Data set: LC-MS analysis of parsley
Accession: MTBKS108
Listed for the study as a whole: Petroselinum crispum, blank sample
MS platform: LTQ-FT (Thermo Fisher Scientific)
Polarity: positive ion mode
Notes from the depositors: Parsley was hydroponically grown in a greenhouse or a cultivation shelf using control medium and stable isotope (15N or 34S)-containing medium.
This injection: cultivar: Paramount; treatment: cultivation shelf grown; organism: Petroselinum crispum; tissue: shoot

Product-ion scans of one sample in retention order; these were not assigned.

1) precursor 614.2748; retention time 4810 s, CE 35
205.866	11
207.061	8
234.218	10
240.125	8
301.336	10
307.308	10
313.379	9
328.101	9
344.215	14
354.763	11
378.920	9
411.241	10
420.928	16
423.094	9
434.663	8
443.306	8
466.005	11
471.834	13
479.338	9
486.516	13
513.285	9
521.615	9
532.480	9
542.342	14
547.494	10
552.819	17
558.217	9
567.360	28
568.723	12
570.585	14
571.915	9
577.798	18
581.243	13
584.825	9
595.512	100
596.591	46

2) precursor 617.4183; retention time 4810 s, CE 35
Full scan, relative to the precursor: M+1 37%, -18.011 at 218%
207.009	12
209.168	17
221.160	14
223.171	8
275.084	9
297.130	16
331.169	8
339.020	17
357.329	25
365.265	10
367.363	8
371.345	9
377.125	8
396.489	11
397.261	18
402.337	9
407.445	8
425.278	34
443.403	14
449.321	14
458.384	16
495.358	11
507.908	14
513.262	11
516.612	10
519.511	8
523.458	10
524.466	14
525.516	8
547.667	9
557.637	10
573.491	14
581.103	13
594.737	11
598.643	100
599.528	53

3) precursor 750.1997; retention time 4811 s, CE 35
240.915	6
249.291	9
303.157	8
317.268	11
381.360	8
383.049	11
393.291	6
420.960	11
453.781	11
455.365	7
509.689	12
525.327	6
533.440	14
555.322	37
556.190	21
563.706	8
566.806	7
578.214	11
588.247	13
591.349	8
622.685	13
648.155	10
671.352	13
690.759	9
691.674	13
692.543	13
699.401	7
702.801	7
705.465	15
713.688	7
718.467	9
719.358	11
724.931	7
731.616	100
732.456	28
741.050	8

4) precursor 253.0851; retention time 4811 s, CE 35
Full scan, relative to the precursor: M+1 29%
95.067	4
102.985	3
105.079	13
118.959	3
128.970	9
150.951	100
151.930	7
156.991	4
169.164	4
177.001	5
179.033	3
197.115	12
211.034	6
211.954	4
217.090	5
224.217	13
225.131	21
235.163	27
238.217	16

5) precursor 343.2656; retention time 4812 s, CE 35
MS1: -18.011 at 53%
283.232	3
307.250	5
325.306	100

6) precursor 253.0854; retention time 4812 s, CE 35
105.026	13
123.113	4
129.045	18
137.074	6
151.040	100
161.073	4
165.140	4
168.920	4
170.958	6
175.068	7
177.125	5
178.854	6
183.074	5
184.921	3
193.081	4
195.139	5
207.162	8
208.919	5
210.940	12
217.212	7
220.761	3
224.230	13
225.129	22
235.033	47
238.199	28

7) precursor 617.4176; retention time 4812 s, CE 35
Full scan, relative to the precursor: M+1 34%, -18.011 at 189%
198.991	6
221.172	8
297.305	6
311.274	6
321.129	6
339.261	10
354.203	5
355.417	12
371.294	8
379.148	6
397.433	6
407.214	12
425.253	26
431.379	7
445.366	6
467.177	6
482.994	5
506.366	6
511.374	5
525.552	14
538.800	6
541.320	6
543.216	12
557.387	11
560.924	5
568.992	5
569.951	6
571.064	16
573.179	6
580.541	13
581.361	6
593.393	9
594.776	9
598.589	42
599.487	100
602.285	5

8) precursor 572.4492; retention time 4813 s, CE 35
202.951	14
215.123	51
283.235	100
287.243	44
554.550	10

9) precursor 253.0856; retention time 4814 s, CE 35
104.928	6
108.964	3
129.065	14
133.058	4
147.143	3
150.956	100
152.029	5
153.137	4
165.018	3
179.090	6
183.113	4
185.159	3
191.105	5
195.170	5
197.129	13
207.047	6
209.244	7
210.898	14
211.991	6
217.166	7
225.201	22
234.088	3
235.172	35
238.153	19

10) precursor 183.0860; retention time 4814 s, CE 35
69.001	3
111.024	3
128.985	9
141.923	14
146.970	57
164.989	100

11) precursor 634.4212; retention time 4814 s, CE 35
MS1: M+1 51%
240.987	8
242.086	8
244.044	10
251.228	8
269.058	9
311.325	10
317.380	12
377.749	9
409.109	11
420.147	9
421.658	9
437.306	11
440.877	13
444.178	21
463.340	14
473.986	13
482.971	9
483.697	11
484.376	11
490.993	13
508.392	9
510.020	9
546.540	10
547.725	8
563.391	15
571.062	14
573.371	10
574.242	8
590.101	15
592.750	15
595.088	8
598.852	30
604.342	11
616.183	100
616.959	15
617.591	16

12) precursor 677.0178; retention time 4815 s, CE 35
271.104	15
304.833	25
347.153	12
348.185	14
383.196	19
441.716	11
451.715	13
457.407	9
484.820	14
491.420	19
515.422	56
532.538	18
534.484	8
535.396	41
536.642	9
570.155	15
589.701	9
591.424	9
605.060	10
615.484	9
618.450	15
619.614	19
623.547	14
629.648	11
631.673	15
632.333	11
633.244	10
634.066	30
638.381	10
640.374	11
644.486	30
645.335	9
653.774	27
658.381	60
659.535	100
667.934	16

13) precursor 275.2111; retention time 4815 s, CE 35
109.052	6
118.877	4
133.131	5
135.060	9
145.054	8
147.133	12
150.997	5
157.045	9
159.040	7
161.159	4
169.116	4
173.187	15
175.168	4
176.219	4
185.031	7
191.225	4
199.141	6
201.178	7
205.072	4
211.060	4
215.223	18
217.130	13
219.035	5
224.103	5
229.141	22
231.161	6
233.144	9
234.038	6
239.209	23
243.070	6
244.079	5
247.230	17
257.200	100
258.251	7
260.276	8
266.274	20

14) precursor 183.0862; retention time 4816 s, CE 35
68.918	4
111.023	3
123.028	3
128.962	11
141.987	17
147.054	59
164.992	100

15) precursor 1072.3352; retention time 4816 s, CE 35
374.324	49
392.106	19
508.269	50
538.363	16
682.515	25
704.326	13
711.907	10
739.779	7
746.395	47
767.217	12
785.827	13
792.594	8
816.506	26
817.573	28
885.508	10
897.839	6
899.420	11
903.547	29
908.390	58
909.741	27
910.748	15
927.883	11
942.443	46
945.894	32
957.426	20
964.636	21
972.645	32
997.812	21
1007.599	100
1011.268	76
1017.599	21
1026.090	11
1028.580	15
1035.505	27
1054.912	29
1055.683	9

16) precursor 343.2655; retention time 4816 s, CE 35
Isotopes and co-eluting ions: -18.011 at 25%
307.315	5
325.273	100

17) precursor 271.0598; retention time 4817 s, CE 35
76.946	4
97.075	4
122.997	6
129.054	4
140.919	4
143.040	8
152.923	32
155.022	3
157.095	4
160.981	3
163.065	4
168.919	5
171.153	6
173.044	5
177.125	3
187.096	3
197.136	6
199.187	3
203.177	7
211.148	4
213.001	4
215.183	9
225.117	18
227.148	13
229.094	18
230.077	6
235.274	4
243.109	8
253.163	100
262.071	4

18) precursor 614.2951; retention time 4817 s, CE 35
277.121	14
297.151	12
298.899	14
305.788	14
311.258	11
336.122	19
369.094	12
371.452	12
380.804	10
432.079	14
434.450	11
439.416	11
467.243	22
473.559	13
485.500	11
522.370	11
526.516	14
527.808	11
536.028	16
539.178	15
541.454	14
555.564	20
560.073	14
567.350	24
569.421	11
576.113	19
577.206	30
578.452	42
581.516	20
584.250	18
587.586	16
594.812	32
595.496	100
596.508	38
597.443	17
598.481	10

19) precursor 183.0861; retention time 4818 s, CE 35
69.012	3
111.043	3
123.059	3
128.966	9
141.885	13
146.986	54
165.028	100

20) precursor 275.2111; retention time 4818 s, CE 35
111.010	5
121.067	4
133.081	7
135.010	6
137.002	5
144.998	10
147.077	6
157.001	5
159.037	23
171.192	7
175.165	9
177.016	11
179.134	7
181.234	4
187.067	8
191.096	6
196.122	6
197.063	4
199.217	6
201.137	8
211.079	7
215.193	16
217.246	15
217.995	5
219.091	11
229.105	45
231.213	4
233.169	12
234.151	11
239.076	22
243.977	5
245.131	5
247.270	8
254.825	9
257.217	100
258.154	10

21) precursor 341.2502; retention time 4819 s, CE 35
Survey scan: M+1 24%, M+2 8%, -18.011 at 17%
307.249	6
325.287	100

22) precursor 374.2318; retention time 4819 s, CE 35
122.040	5
312.370	4
326.365	100
327.248	3
355.261	11
356.390	58

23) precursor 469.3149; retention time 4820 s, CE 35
174.070	12
175.228	13
180.164	9
189.080	22
203.256	12
207.050	25
225.176	14
241.147	11
247.105	15
259.215	10
307.343	9
315.199	10
321.308	9
335.227	9
337.193	16
339.100	11
349.159	9
351.280	12
367.315	19
382.206	13
385.377	20
387.328	82
393.212	14
405.317	100
407.497	8
408.138	10
409.389	20
411.158	14
423.379	97
425.368	13
433.212	29
438.212	15
450.513	11
451.442	94
454.341	17
460.555	18

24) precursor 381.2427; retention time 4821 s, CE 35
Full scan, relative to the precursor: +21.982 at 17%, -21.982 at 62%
171.040	14
335.245	3
362.426	8
363.265	100
372.113	6

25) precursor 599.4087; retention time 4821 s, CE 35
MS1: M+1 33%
195.088	5
203.179	6
207.171	7
209.254	7
211.215	6
221.095	64
233.002	9
235.126	6
247.170	5
281.218	6
285.260	5
289.312	5
313.294	6
331.270	5
339.293	6
359.393	8
364.344	8
365.384	8
373.296	7
377.391	5
387.385	11
391.420	13
413.447	6
415.306	6
419.419	6
427.393	10
441.301	8
499.451	5
506.856	8
507.472	100
543.700	6
553.373	10
563.601	13
567.322	7
580.587	13
581.536	76

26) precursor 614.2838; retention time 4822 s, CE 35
290.248	12
299.980	11
348.970	13
382.816	10
386.273	21
419.336	13
427.070	14
436.942	12
444.766	8
481.768	18
483.577	15
484.465	10
488.523	14
509.351	10
514.365	12
519.566	9
524.648	9
534.518	9
539.529	12
541.407	13
547.100	12
553.336	29
554.897	20
555.971	12
558.660	22
568.183	19
569.466	21
570.479	20
571.509	10
573.120	12
577.364	11
581.447	18
585.889	20
595.496	100
596.457	63
597.811	32

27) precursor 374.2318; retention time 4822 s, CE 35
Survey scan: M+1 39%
224.061	4
230.272	3
279.286	4
326.376	100
328.336	5
330.194	3
338.137	6
355.227	16
356.379	63

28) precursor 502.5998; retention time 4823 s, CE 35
198.967	9
244.143	10
249.253	11
261.155	14
263.221	10
267.790	11
296.296	17
303.317	13
319.169	11
327.254	24
331.656	18
342.207	18
349.892	12
355.210	45
373.220	11
389.356	11
394.655	9
402.132	11
403.370	13
404.368	22
406.108	18
412.783	9
419.140	41
427.041	24
441.427	14
446.474	13
452.695	11
458.356	32
459.234	45
460.370	9
467.043	33
473.171	12
475.566	16
484.269	100
485.331	52
489.840	19

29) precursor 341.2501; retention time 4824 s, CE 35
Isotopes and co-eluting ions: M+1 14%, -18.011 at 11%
121.117	3
135.082	3
247.310	5
323.266	100

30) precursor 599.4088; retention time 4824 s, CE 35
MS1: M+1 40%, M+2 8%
181.074	5
197.070	10
203.248	9
209.172	7
221.153	63
223.258	6
235.200	6
237.238	5
241.263	7
247.292	9
251.171	5
261.207	5
273.216	5
281.130	6
287.358	10
299.237	8
313.211	5
347.279	5
365.444	6
377.387	10
387.331	7
391.262	18
413.426	8
415.511	6
431.377	6
441.437	8
453.260	5
459.351	6
489.135	6
507.449	100
525.538	6
553.279	13
563.435	14
571.556	5
581.375	98
582.321	6

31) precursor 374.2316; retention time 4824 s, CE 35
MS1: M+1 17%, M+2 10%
122.048	3
224.097	5
230.103	7
268.195	4
279.310	3
284.188	7
326.397	100
338.385	5
355.425	13
356.400	67
364.999	5

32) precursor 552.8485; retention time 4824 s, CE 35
210.851	11
252.143	11
275.125	21
284.719	18
287.091	14
297.339	15
317.104	13
318.898	25
337.216	11
353.760	11
365.289	22
371.229	14
381.166	11
382.056	15
396.387	12
418.031	44
419.086	15
421.370	14
439.062	20
443.026	12
453.325	12
465.342	13
470.312	18
488.417	13
490.569	11
492.788	16
494.411	14
506.136	12
514.546	12
516.433	22
520.144	19
521.285	19
524.194	21
525.470	19
534.344	60
535.434	100

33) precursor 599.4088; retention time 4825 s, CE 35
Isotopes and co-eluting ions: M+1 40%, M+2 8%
203.159	7
211.084	6
221.124	70
223.118	5
235.001	6
247.272	7
261.172	5
273.245	6
277.198	6
299.168	8
315.278	5
327.262	5
343.203	6
347.274	7
359.401	4
363.442	5
365.376	7
377.158	9
387.391	9
391.284	21
392.425	6
413.430	5
419.433	10
427.432	8
441.421	6
459.551	4
493.841	5
507.415	100
508.504	33
541.048	8
543.444	6
554.017	12
563.567	13
581.495	66
582.443	39
583.301	8

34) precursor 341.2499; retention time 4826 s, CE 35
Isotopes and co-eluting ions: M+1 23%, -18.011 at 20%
135.026	4
247.283	5
323.271	100

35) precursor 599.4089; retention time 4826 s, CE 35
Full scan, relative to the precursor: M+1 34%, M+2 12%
207.232	6
209.188	10
221.158	58
223.067	6
233.149	8
237.157	5
247.042	7
281.277	9
291.129	5
299.360	13
313.293	5
339.365	7
347.423	5
351.292	4
355.308	4
359.011	6
364.376	7
371.391	4
375.308	5
377.368	5
387.336	8
391.337	19
413.449	6
415.307	4
419.483	11
441.511	6
449.358	7
459.304	6
489.549	6
507.484	100
525.475	8
543.541	12
553.405	24
563.464	10
580.754	16
581.467	55

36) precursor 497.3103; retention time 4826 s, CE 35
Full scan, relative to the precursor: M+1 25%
145.058	4
159.176	8
161.138	4
173.165	8
187.135	6
199.243	4
201.060	5
241.272	6
243.174	10
249.227	5
261.294	22
285.136	6
303.329	10
309.259	4
315.387	9
317.290	7
319.312	5
327.189	6
331.316	6
333.400	10
335.301	100
341.244	5
345.287	9
351.313	22
363.339	5
369.334	20
377.344	7
387.314	5
389.434	4
405.346	8
419.280	5
425.315	5
443.460	40
461.320	24
478.784	6
479.481	37

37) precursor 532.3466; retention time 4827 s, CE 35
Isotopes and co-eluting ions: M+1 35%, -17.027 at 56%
261.159	8
335.377	14
352.238	4
353.230	51
373.381	4
378.700	3
389.455	5
399.200	3
407.391	3
419.732	8
442.315	10
466.297	6
473.201	6
486.328	4
488.362	6
496.729	16
497.400	100
505.468	5
514.529	65
515.413	11

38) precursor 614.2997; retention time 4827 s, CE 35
208.252	14
217.042	17
263.318	18
288.137	17
294.299	14
327.127	13
338.751	28
397.438	13
406.141	11
407.454	14
412.933	13
420.503	11
422.999	30
437.782	12
443.324	23
452.469	11
457.370	13
487.459	13
488.407	15
489.492	17
491.790	24
493.238	17
509.223	11
535.224	19
539.385	21
544.829	16
567.672	17
572.345	14
577.626	27
578.373	40
580.377	12
581.645	12
583.592	35
595.401	99
596.408	100
597.196	16

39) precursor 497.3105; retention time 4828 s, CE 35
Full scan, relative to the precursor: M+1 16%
159.100	8
161.105	5
171.083	3
173.117	6
175.142	4
183.176	4
185.148	6
187.065	5
197.119	4
199.076	6
201.156	6
211.197	3
225.193	4
241.254	5
243.248	11
261.280	19
273.321	3
285.345	4
301.264	5
303.276	6
315.184	8
317.318	8
327.309	10
333.304	6
335.351	100
341.321	5
345.375	5
351.283	23
369.384	25
377.431	6
387.322	10
389.343	4
405.263	6
443.333	33
461.443	20
479.257	57

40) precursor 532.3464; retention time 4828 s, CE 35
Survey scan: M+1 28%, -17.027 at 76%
179.021	5
180.840	5
194.244	4
243.126	17
261.105	5
325.310	8
331.388	4
335.399	13
344.340	3
353.326	61
370.435	5
398.246	4
412.172	3
415.131	3
418.161	4
427.292	4
448.524	3
451.330	6
458.379	3
471.202	3
476.137	5
483.976	3
487.375	4
491.073	4
496.781	18
497.470	100
503.241	5
510.930	5
513.027	11
514.314	57
515.260	23
523.477	5
